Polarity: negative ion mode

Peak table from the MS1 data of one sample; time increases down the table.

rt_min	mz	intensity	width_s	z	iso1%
13.96	679.399	1.5e1	2	-	-
13.96	113.928	1.5e1	4	-	-
13.97	114.940	2.8e1	24	-	-
13.97	201.864	1.1e1	4	-	-
13.97	183.019	9.1e0	7	-	-
13.98	112.990	1.8e1	23	-	-
14.00	199.859	4.6e1	8	-	-
14.00	146.935	9.8e0	4	-	-
14.01	695.425	2.4e1	6	-	-
14.01	134.894	1.7e1	5	-	-
14.02	697.486	1.4e1	3	-	-
14.02	129.935	6.8e0	5	-	-
14.03	448.264	1.3e1	4	-	-
14.03	145.928	1.1e1	5	-	-
14.04	447.255	4.1e1	8	-	-
14.04	699.511	8.1e0	5	-	-
14.06	146.940	1.1e1	4	-	-
14.06	190.855	7.1e0	6	-	-
14.07	713.188	1.5e1	4	-	-
14.07	270.865	8.1e0	4	-	-
14.08	395.261	7.1e0	3	-	-
14.10	199.854	4.4e1	6	-	-
14.10	200.864	2.4e1	6	-	-
14.10	850.490	6.1e0	7	-	-
14.11	174.869	2.6e1	14	-	-
14.11	325.189	1.9e1	8	-	-
14.11	965.842	6.8e0	7	-	-
14.11	112.986	1.9e1	9	-	-
14.11	113.933	1.6e1	9	-	-
14.12	134.900	2.9e1	5	-	-
14.12	451.327	2.6e1	4	-	-
14.12	707.467	1.7e1	6	-	-
14.13	216.861	2.0e1	4	-	-
14.13	189.855	1.0e1	3	-	-
14.13	145.926	9.1e0	7	-	-
14.14	183.863	1.2e1	8	-	-
14.16	117.930	4.5e1	4	-	-
14.16	169.877	9.1e0	6	-	-
14.18	775.485	6.1e0	3	-	-
14.19	447.256	3.8e1	12	-	-
14.21	136.898	1.1e1	6	-	-
14.21	183.019	8.1e0	6	-	-
14.23	679.399	1.1e1	4	-	-
14.23	118.933	1.7e1	7	-	-
14.24	142.941	1.0e1	4	-	-
14.25	853.502	2.3e1	5	-	-
14.25	686.496	1.0e1	5	-	-
14.27	200.864	3.2e1	8	-	-
14.27	114.939	3.1e1	14	-	-
14.28	637.164	7.1e0	6	-	-
14.29	325.192	2.6e1	9	-	-
14.29	714.183	6.9e0	6	-	-
14.29	101.937	1.8e1	4	-	-
14.29	707.441	1.8e1	3	-	-
14.30	615.421	1.7e1	3	-	-
14.31	199.856	4.5e1	15	-	-
14.31	695.419	3.8e1	6	-	-
14.31	113.929	1.4e1	6	-	-
14.32	696.433	2.2e1	6	-	-
14.33	485.292	2.4e1	5	-	-
14.33	137.013	1.7e1	3	-	-
14.33	136.899	1.4e1	8	-	-
14.35	679.420	2.7e1	5	-	-
14.35	128.935	9.1e0	4	-	-
14.35	272.798	1.9e1	4	-	-
14.36	698.506	1.6e1	7	-	-
14.36	102.934	1.5e1	7	-	-
14.37	823.513	1.3e1	5	-	-
14.38	695.427	4.6e1	4	-	-
14.38	216.861	2.5e1	5	-	-
14.38	760.507	8.1e0	6	-	-
14.38	669.482	7.1e0	4	-	-
14.40	685.482	1.8e1	5	-	-
14.40	853.421	1.1e1	4	-	-
14.40	173.878	6.1e0	7	-	-
14.41	134.898	3.1e1	19	-	-
14.41	144.929	5.7e1	4	-	-
14.41	325.193	2.7e1	7	-	-
14.41	137.009	1.9e1	5	-	-
14.41	448.262	1.7e1	3	-	-
14.41	274.784	1.0e1	4	-	-
14.43	654.248	8.7e0	5	-	-
14.44	134.896	2.6e1	5	-	-
14.47	112.990	2.2e1	10	-	-
14.47	822.465	1.0e1	5	-	-
14.47	353.217	1.7e1	4	-	-
14.47	707.434	1.3e1	4	-	-
14.48	144.926	5.4e1	38	-	-
14.48	174.871	2.7e1	4	-	-
14.49	329.132	1.2e1	4	-	-
14.50	451.333	3.1e1	4	-	-
14.51	966.835	1.6e1	5	-	-
14.51	633.337	1.5e1	3	-	-
14.52	102.941	3.0e1	8	-	-
14.52	965.813	1.7e1	7	-	-
14.53	272.799	1.5e1	4	-	-
14.53	465.351	2.8e1	6	-	-
14.53	448.251	1.5e1	4	-	-
14.53	457.791	1.2e1	4	-	-
14.54	199.855	4.9e1	10	-	-
